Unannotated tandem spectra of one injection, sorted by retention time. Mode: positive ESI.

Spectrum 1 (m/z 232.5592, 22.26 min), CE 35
{"ms2": [[192.0607,100],[191.2361,56],[214.0173,30],[187.0054,21],[223.1277,19],[186.1309,18],[209.9021,17],[205.1590,16],[188.9894,15],[217.9515,13],[214.9991,12],[187.9278,12],[173.0741,11],[190.0864,9],[177.0910,7],[215.9448,7],[202.2120,7],[217.2770,5],[201.0835,5],[194.9014,5],[200.1225,5],[167.9852,5],[219.0900,4],[166.0787,4],[184.0777,4],[111.0786,4],[174.0762,4],[203.2056,4],[162.2105,4],[170.1375,4],[171.8887,3],[127.1703,3],[150.9996,3],[175.0690,3],[96.9827,3],[118.0654,3]]}

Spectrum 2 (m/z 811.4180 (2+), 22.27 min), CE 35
{"ms2": [[737.0414,100],[680.0790,74],[736.3382,74],[788.1285,28],[1164.5619,23],[722.6970,20],[1165.5574,17],[666.0499,16],[680.9727,16],[801.7738,12],[1221.5981,10],[1065.5320,9],[793.6865,7],[1222.6555,7],[789.1277,6],[994.4285,6],[1066.5726,6],[667.1092,5],[439.1168,5],[738.0158,5],[723.5219,5],[1166.5107,4],[792.9179,4],[728.0206,3],[727.3364,3],[995.4749,3],[794.5081,3],[555.2543,3],[671.1136,3],[308.2697,3],[456.2684,2],[1223.6162,2],[728.6230,2],[780.3655,2],[1137.0596,2],[421.2592,2]]}

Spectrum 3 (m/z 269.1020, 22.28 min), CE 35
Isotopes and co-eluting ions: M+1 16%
{"ms2": [[181.0775,100],[209.0482,14],[241.0704,7],[237.1337,2],[251.0430,2]]}

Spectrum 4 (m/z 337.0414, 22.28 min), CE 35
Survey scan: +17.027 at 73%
{"ms2": [[197.0512,100],[318.9275,75],[320.9023,65],[214.7704,48],[301.0488,26],[123.0502,15],[321.9145,11],[212.9855,10],[253.0732,9],[201.0448,8],[117.0385,7],[276.9460,7],[263.0421,5],[327.9800,5],[182.9695,5],[227.0356,5],[153.1635,5],[155.0209,4],[291.0589,4],[208.0523,4],[283.0740,3],[295.9338,3],[281.0265,3],[272.9994,3],[327.2522,3],[169.1671,2],[177.1982,2],[235.0604,2],[293.1339,2],[269.0887,2],[323.0081,2],[257.1097,2],[249.1552,2],[217.0424,2],[104.9693,2],[264.9796,1]]}

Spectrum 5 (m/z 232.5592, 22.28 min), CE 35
{"ms2": [[191.9240,100],[214.0969,70],[191.0375,60],[188.0815,29],[186.0822,25],[215.0721,24],[189.0298,22],[205.0477,21],[187.1169,20],[209.8766,19],[218.0687,16],[212.0912,14],[204.1571,14],[217.0347,14],[173.1896,13],[223.0529,10],[170.0566,10],[201.2134,10],[161.1578,7],[128.0322,7],[168.0963,6],[171.9888,6],[159.1969,6],[176.2195,5],[200.0959,5],[215.9768,5],[127.1444,5],[196.1100,5],[103.0974,5],[195.0358,5],[177.0691,5],[126.1211,5],[183.9463,5],[175.0369,4],[158.1532,4],[189.8984,4]]}

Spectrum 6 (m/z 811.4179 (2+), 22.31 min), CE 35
{"ms2": [[736.5983,100],[680.0620,47],[737.4973,19],[1164.5469,17],[722.6072,12],[787.8661,12],[788.5713,10],[793.6162,9],[1165.5870,9],[1065.4551,8],[681.0226,8],[801.6778,7],[1221.5806,7],[666.5151,6],[665.8070,6],[1066.4730,4],[1222.5248,4],[1166.5088,4],[994.4727,3],[727.7922,3],[792.7838,2],[439.2595,2],[308.2339,2],[995.4269,2],[728.6307,2],[456.1484,2],[538.3902,2],[1136.7397,1],[555.4357,1],[1223.5913,1],[421.2783,1],[626.4056,1],[802.4365,1],[723.4686,1],[780.5303,1],[1358.6584,1]]}

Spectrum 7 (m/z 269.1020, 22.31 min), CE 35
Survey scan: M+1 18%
{"ms2": [[181.0887,100],[209.0464,13],[241.0875,6],[251.1718,3],[237.1110,2]]}

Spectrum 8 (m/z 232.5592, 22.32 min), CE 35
{"ms2": [[191.9017,100],[214.0608,93],[190.9911,67],[223.1552,59],[215.0760,46],[205.0930,38],[188.0249,32],[189.0711,30],[209.9638,26],[204.0846,23],[173.0514,22],[186.0402,21],[216.0310,20],[212.1303,20],[202.2143,19],[171.9621,18],[190.1388,18],[220.8084,18],[186.9903,17],[208.7527,14],[217.1140,13],[219.1218,13],[217.9164,13],[142.1784,12],[177.0112,12],[150.9431,12],[197.2101,11],[161.1480,7],[199.9410,7],[224.0270,7],[170.0782,6],[121.0778,6],[158.1828,6],[197.9466,5],[151.9693,5],[168.1753,5]]}

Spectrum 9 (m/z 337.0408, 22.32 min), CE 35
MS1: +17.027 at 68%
{"ms2": [[320.9573,100],[322.0464,18],[323.0076,5],[319.1988,4],[197.1190,4],[215.0345,3],[300.8265,2],[123.1083,2],[291.1358,1],[309.0866,1],[253.1795,1],[311.1067,1],[293.1922,1],[251.2388,1]]}

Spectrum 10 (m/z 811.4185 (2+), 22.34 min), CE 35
{"ms2": [[736.5965,100],[679.8611,27],[680.5263,26],[1164.5405,16],[737.5500,15],[788.6408,13],[722.5837,11],[787.8399,10],[1165.5601,9],[665.8743,7],[793.5934,6],[1065.5081,6],[1221.5486,6],[666.5053,6],[801.7207,5],[727.6797,4],[1222.5955,4],[1166.5865,4],[994.5405,4],[723.5701,3],[1066.5239,3],[792.7586,3],[308.2777,2],[456.3234,2],[439.2050,2],[538.2861,2],[728.5150,2],[626.4412,2],[794.3969,2],[802.4052,2],[1358.7103,2],[1067.4294,2],[671.2726,2],[555.4059,2],[995.4937,2],[681.4517,2]]}

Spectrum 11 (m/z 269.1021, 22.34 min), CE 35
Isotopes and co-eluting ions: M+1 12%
{"ms2": [[181.1195,100],[209.1122,13],[241.0344,6],[251.2011,3],[237.0462,3]]}

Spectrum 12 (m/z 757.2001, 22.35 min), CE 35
{"ms2": [[449.1464,100],[287.0644,90],[308.9725,89],[738.4937,45],[739.2707,42],[747.8641,33],[594.0757,31],[595.2030,29],[558.5142,24],[667.2508,21],[681.7889,21],[559.3668,20],[530.9992,20],[291.1495,19],[725.1525,17],[389.2979,17],[711.9532,15],[712.8560,15],[665.9852,15],[659.5378,14],[521.8138,14],[524.9122,12],[328.8751,11],[585.4133,11],[587.1913,10],[486.8679,10],[422.2647,9],[471.1209,9],[573.2839,8],[699.4926,8],[413.0910,8],[726.3024,8],[269.1241,7],[655.6406,7],[721.1588,7],[502.1715,7]]}

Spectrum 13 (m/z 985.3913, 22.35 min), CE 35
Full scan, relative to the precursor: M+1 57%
{"ms2": [[823.1991,100],[661.2501,83],[953.1868,43],[805.1593,37],[698.3790,34],[874.1615,28],[966.8408,28],[905.9880,27],[652.1261,22],[791.2518,19],[963.8889,17],[478.3992,17],[841.9741,16],[801.5319,16],[864.0436,15],[960.7743,13],[583.4008,13],[942.5331,12],[840.4332,12],[824.5284,12],[649.0005,11],[633.2243,11],[545.2128,10],[898.0328,10],[629.0236,10],[615.3947,10],[643.2649,10],[715.8972,9],[781.5796,9],[832.6230,8],[735.9167,8],[363.2710,8],[813.1433,8],[640.2213,8],[490.0411,8],[872.7302,7]]}

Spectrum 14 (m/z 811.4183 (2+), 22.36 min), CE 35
{"ms2": [[736.5710,100],[680.0757,48],[737.5340,19],[1164.5139,17],[788.1126,16],[722.6509,14],[681.0217,13],[793.1702,9],[1165.5869,8],[666.5511,7],[1065.5613,7],[665.8167,7],[1221.5162,6],[1222.6056,5],[789.0162,5],[794.0624,4],[994.4094,4],[802.0430,4],[801.3698,4],[1066.5122,4],[1166.6274,3],[727.7515,3],[995.4638,3],[723.5572,2],[439.2891,2],[456.2676,2],[1223.6165,2],[308.2520,2],[780.5862,2],[728.4892,1],[1358.5819,1],[555.3586,1],[538.4919,1],[795.3096,1],[609.3664,1],[671.5317,1]]}

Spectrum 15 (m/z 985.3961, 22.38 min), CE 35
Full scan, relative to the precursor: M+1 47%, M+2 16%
{"ms2": [[823.1229,100],[840.5857,70],[953.3193,28],[952.6938,27],[660.7133,27],[661.3820,26],[800.8794,25],[963.3069,24],[849.5536,22],[829.5573,20],[860.8322,20],[678.1228,18],[804.9022,17],[852.7893,17],[568.3910,16],[807.0576,14],[670.2198,14],[656.3640,13],[799.3090,13],[733.8490,12],[759.0236,12],[585.0887,12],[583.4001,11],[397.0705,11],[954.4717,11],[758.0576,11],[961.1011,11],[552.9783,11],[728.0156,11],[613.4554,10],[300.3373,10],[946.7667,10],[967.0288,9],[640.4944,9],[827.4910,9],[787.7864,9]]}

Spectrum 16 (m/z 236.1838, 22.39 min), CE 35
{"ms2": [[87.0915,100],[166.1773,62],[151.1128,6],[221.1173,3],[218.0493,2],[207.8988,1]]}

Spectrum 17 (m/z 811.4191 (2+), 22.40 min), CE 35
{"ms2": [[736.5971,100],[679.8506,30],[680.5382,23],[737.4737,19],[1164.5381,17],[788.5759,12],[722.6373,12],[666.0532,11],[1165.5354,9],[793.2033,8],[787.7726,7],[1065.4744,7],[1221.5076,6],[802.0073,6],[1222.5460,4],[794.0512,4],[727.7402,4],[994.4239,4],[1166.6075,4],[1066.4877,3],[723.5292,3],[681.5396,2],[308.2180,2],[801.3493,2],[538.3113,2],[728.4937,2],[456.2413,2],[626.3798,2],[1223.6465,2],[555.3254,2],[995.5428,1],[421.2955,1],[666.9226,1],[1037.5835,1],[1358.6697,1]]}

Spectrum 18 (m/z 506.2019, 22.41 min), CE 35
{"ms2": [[177.0514,100],[344.1464,80],[258.1228,17],[257.1917,14],[339.0421,6],[145.0506,5],[321.1401,5],[488.0591,5],[417.1067,2],[418.2871,2],[461.5483,2],[462.3150,2],[416.1733,2],[460.1656,1],[162.0875,1]]}

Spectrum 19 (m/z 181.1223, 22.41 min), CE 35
{"ms2": [[163.1050,100],[125.1649,4]]}

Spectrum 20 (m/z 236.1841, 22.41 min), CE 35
{"ms2": [[86.1056,100],[166.0992,48],[151.0647,5],[221.0880,2],[215.1757,1],[180.0969,1],[218.1308,1]]}

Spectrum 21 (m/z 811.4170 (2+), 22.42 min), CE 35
{"ms2": [[736.3201,100],[736.9238,97],[680.0692,86],[788.1269,37],[737.5580,36],[1164.5220,30],[1165.4980,27],[722.6047,25],[666.0889,23],[681.1311,19],[793.2606,13],[1221.6453,12],[801.6645,11],[1065.5519,11],[1066.5901,11],[789.0305,9],[994.4705,8],[728.0683,8],[794.0733,8],[1222.5640,7],[1166.5439,6],[308.1304,6],[666.9123,5],[723.4084,5],[626.3576,4],[1223.5527,3],[995.3848,3],[555.3183,3],[439.1596,3],[1067.5945,3],[727.2114,3],[538.3314,3],[682.7243,3],[456.3833,3],[1038.4572,2],[1358.8000,2]]}

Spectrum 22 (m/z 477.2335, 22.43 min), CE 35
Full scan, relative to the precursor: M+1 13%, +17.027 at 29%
{"ms2": [[229.0499,100],[211.2019,28],[458.9707,27],[356.1548,16],[440.9684,14],[395.7605,6],[391.2630,4],[454.2196,3],[314.7496,3],[423.1657,3],[431.0120,2],[414.2015,2],[433.2862,2],[457.5278,2],[387.1519,2],[193.1941,2],[460.2518,2],[429.8029,2],[467.7606,2],[461.3349,2],[456.0986,2],[273.1068,2],[397.1226,2],[313.2150,1],[445.2421,1],[305.3054,1],[309.8900,1],[191.1133,1],[463.2471,1],[357.2975,1],[454.8225,1],[462.2451,1],[436.2401,1],[155.1311,1],[403.8680,1],[281.1910,1]]}

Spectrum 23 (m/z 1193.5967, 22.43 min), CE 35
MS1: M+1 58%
{"ms2": [[877.0458,100],[1161.4585,86],[849.6565,85],[1031.4132,66],[430.9515,65],[882.7795,56],[1054.1383,54],[1010.9547,50],[1136.9084,44],[1023.2789,42],[1162.7190,39],[562.4346,35],[934.9608,29],[1158.8972,29],[1029.9358,29],[946.4867,26],[452.0854,21],[1153.6602,14],[1116.3303,13]]}

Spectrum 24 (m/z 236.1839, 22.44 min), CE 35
{"ms2": [[86.0782,100],[87.0860,54],[166.1751,41],[151.0281,4],[221.0814,1],[215.1030,1]]}

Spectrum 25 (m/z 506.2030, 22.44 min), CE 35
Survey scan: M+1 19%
{"ms2": [[177.0820,100],[344.1373,86],[258.1814,7],[257.1544,6],[338.9518,5],[145.0922,5],[460.1534,4],[415.0003,4],[321.2451,4],[488.3423,3],[416.9809,3],[462.0947,2],[473.9289,2],[425.0004,2],[490.1889,1],[418.0666,1],[443.1029,1],[340.2252,1]]}

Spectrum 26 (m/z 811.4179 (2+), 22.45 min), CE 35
{"ms2": [[736.6021,100],[680.0750,48],[737.4855,19],[1164.5277,16],[722.7059,15],[788.6297,14],[666.0692,13],[1165.4863,10],[680.9998,10],[787.8306,9],[793.1373,8],[1221.5308,7],[1065.4976,6],[801.9387,5],[793.9924,5],[1222.6151,4],[994.5809,4],[1166.5382,4],[1066.5403,4],[727.7788,3],[666.9884,3],[728.4720,3],[308.2630,3],[780.3354,2],[1223.6855,2],[789.4067,2],[801.3265,2],[682.5371,2],[723.7023,2],[538.3040,2],[995.6385,2],[439.0768,2],[456.3114,2],[671.0938,1],[1359.6157,1],[609.4507,1]]}

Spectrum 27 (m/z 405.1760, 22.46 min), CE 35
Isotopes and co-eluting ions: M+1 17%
{"ms2": [[243.0817,100],[225.1569,5]]}

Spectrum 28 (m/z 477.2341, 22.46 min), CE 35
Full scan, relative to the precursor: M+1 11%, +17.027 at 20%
{"ms2": [[229.0956,100],[211.1272,36],[356.0689,35],[459.0078,26],[441.0074,18],[423.1662,6],[458.3473,5],[431.1488,5],[315.2627,5],[305.0248,4],[175.1067,4],[413.8281,4],[460.8392,3],[389.3342,3],[386.7016,3],[457.0675,3],[193.0621,2],[459.9066,2],[450.3404,2],[154.9976,2],[391.0171,2],[415.0897,2],[155.9984,2],[454.1389,2],[419.2115,2],[345.0074,2],[218.2653,2],[164.9778,2],[433.2192,2],[385.0834,2],[440.2251,2],[361.1317,2],[432.2973,2],[190.1992,1],[371.9554,1],[270.9806,1]]}

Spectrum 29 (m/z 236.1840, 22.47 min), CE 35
{"ms2": [[86.1005,100],[87.0800,62],[166.1810,33],[150.9248,2],[217.9829,1]]}

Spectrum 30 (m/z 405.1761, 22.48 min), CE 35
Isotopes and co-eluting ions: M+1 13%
{"ms2": [[243.1329,100],[225.1207,5]]}

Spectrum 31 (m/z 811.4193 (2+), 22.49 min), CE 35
{"ms2": [[736.5671,100],[680.0717,48],[788.1189,21],[737.4860,17],[1164.4781,17],[722.6429,11],[1165.5383,11],[681.0010,10],[666.5825,9],[793.6190,8],[801.6490,8],[1221.5952,7],[665.8143,7],[1065.4958,6],[1222.5778,5],[1066.5361,5],[994.5149,4],[789.1685,4],[723.4539,4],[727.6772,3],[728.4946,3],[1166.7085,3],[308.2756,3],[538.4114,2],[995.5566,2],[456.1309,2],[792.7512,2],[626.3721,2],[1358.6602,2],[780.2468,2],[439.1893,2],[802.5301,1],[555.3440,1],[1223.3696,1],[794.6817,1],[1067.5405,1]]}

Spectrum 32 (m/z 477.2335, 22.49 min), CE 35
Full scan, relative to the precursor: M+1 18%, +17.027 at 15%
{"ms2": [[229.0790,100],[356.1435,48],[211.2256,26],[459.2858,17],[315.2020,10],[305.2829,6],[468.1134,5],[423.4263,5],[441.3183,5],[431.1397,4],[460.4185,4],[405.3763,3],[155.1390,3],[414.9353,3],[396.8056,3],[457.0216,3],[297.1349,2],[314.3443,2],[444.4397,2],[175.2158,2],[165.1580,2],[455.9216,2],[345.1366,2],[450.0822,2],[433.0936,2],[390.9819,2],[389.2729,1],[372.7720,1],[191.1582,1],[435.9197,1],[446.0713,1],[330.2203,1],[465.8504,1],[183.0864,1],[384.9700,1],[227.0616,1]]}

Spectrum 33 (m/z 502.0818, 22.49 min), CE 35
{"ms2": [[413.0580,100],[412.4029,9],[484.1522,7],[372.8540,6],[443.7839,4],[414.2034,2],[486.2628,1],[457.4065,1],[354.8940,1],[483.3471,1]]}

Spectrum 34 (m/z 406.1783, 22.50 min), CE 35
{"ms2": [[244.0961,100],[243.1458,42],[226.2474,11],[364.8802,6],[360.9971,3],[388.0477,3],[302.1149,3],[225.2059,2],[370.2617,2],[332.1060,2],[374.0509,2],[296.2600,2],[259.1522,2],[391.9477,2],[280.3472,2],[391.1081,2],[160.1978,2],[382.8143,1],[292.2476,1],[363.9105,1]]}

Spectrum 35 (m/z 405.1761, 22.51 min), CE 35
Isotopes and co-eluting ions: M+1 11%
{"ms2": [[243.1363,100],[225.1214,5]]}

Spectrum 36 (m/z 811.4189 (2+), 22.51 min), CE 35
{"ms2": [[736.5796,100],[680.0728,48],[788.0969,19],[737.4866,19],[1164.5697,15],[666.0006,13],[722.5876,11],[1165.5747,10],[1065.4686,8],[793.7028,7],[1221.5989,7],[681.0511,6],[801.7136,5],[727.7788,5],[792.9800,5],[1222.5365,4],[1066.4924,4],[789.0840,4],[1166.5707,3],[994.3544,3],[723.3901,3],[667.0622,3],[308.2522,2],[728.5728,2],[995.3638,2],[456.2319,2],[555.2892,2],[713.6731,2],[538.2518,2],[439.2520,1],[671.2213,1],[780.5495,1],[1358.5969,1],[1223.5718,1],[794.5834,1],[672.0833,1]]}

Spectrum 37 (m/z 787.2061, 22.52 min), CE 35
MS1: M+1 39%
{"ms2": [[287.0550,100],[449.0621,75],[339.0696,59],[697.2837,31],[624.7590,27],[625.4619,25],[755.3547,20],[681.9438,15],[501.3403,14],[768.9161,13],[769.6010,13],[621.5651,12],[706.0558,11],[463.4009,11],[595.4722,11],[301.1020,10],[743.4363,10],[759.5319,8],[645.1066,8],[633.9877,8],[580.1563,8],[770.4038,8],[357.1651,8],[606.7265,7],[500.4156,7],[650.2616,7],[733.2314,7],[395.2675,7],[692.9719,7],[662.8533,7],[725.1643,7],[348.2200,7],[667.0943,7],[431.1687,6],[753.8126,6],[608.8771,6]]}

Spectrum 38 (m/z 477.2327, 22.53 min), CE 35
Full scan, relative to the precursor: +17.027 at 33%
{"ms2": [[229.0917,100],[356.0907,37],[211.1084,24],[459.0490,14],[430.9952,5],[436.0290,5],[315.3092,5],[433.1287,3],[444.1220,3],[314.2372,3],[413.1111,3],[460.0109,3],[395.7993,3],[163.0951,3],[251.3143,3],[330.2578,2],[387.1956,2],[434.3447,2],[420.6795,2],[372.0744,2],[344.7910,2],[256.0942,2],[441.3674,2],[205.1856,2],[467.7403,2],[191.1237,1],[457.1618,1],[460.8941,1],[183.1315,1],[226.9377,1],[391.0886,1],[402.2475,1],[410.3843,1],[268.2988,1],[232.1453,1],[297.2391,1]]}

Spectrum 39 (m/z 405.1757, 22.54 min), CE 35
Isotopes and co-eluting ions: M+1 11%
{"ms2": [[243.1155,100],[225.2066,5]]}

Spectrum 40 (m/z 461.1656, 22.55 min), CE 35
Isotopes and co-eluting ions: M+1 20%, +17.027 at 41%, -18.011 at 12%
{"ms2": [[442.9247,100],[429.8955,16],[445.1538,13],[451.9304,8],[444.4661,4],[427.9906,4],[397.1840,4],[285.2153,3],[395.0359,3],[417.1048,3],[425.1798,3],[374.7505,3],[281.0679,3],[389.6653,2],[400.8947,2],[359.1218,2],[413.8434,2],[349.2574,2],[379.7328,2],[192.8254,2],[449.9151,2],[415.1609,2],[299.3413,2],[274.1151,2],[375.4358,1],[423.2455,1],[433.0629,1],[404.1430,1],[327.0118,1],[333.1724,1],[404.9753,1],[456.6985,1],[371.0633,1],[420.0644,1],[355.2491,1],[268.1274,1]]}

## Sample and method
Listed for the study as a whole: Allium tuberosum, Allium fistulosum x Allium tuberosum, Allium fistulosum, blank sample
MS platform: LTQ-FT (Thermo Fisher Scientific)
Run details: cultivar: Nakamidori; organism: Allium fistulosum x Allium tuberosum; tissue: leaf
Study: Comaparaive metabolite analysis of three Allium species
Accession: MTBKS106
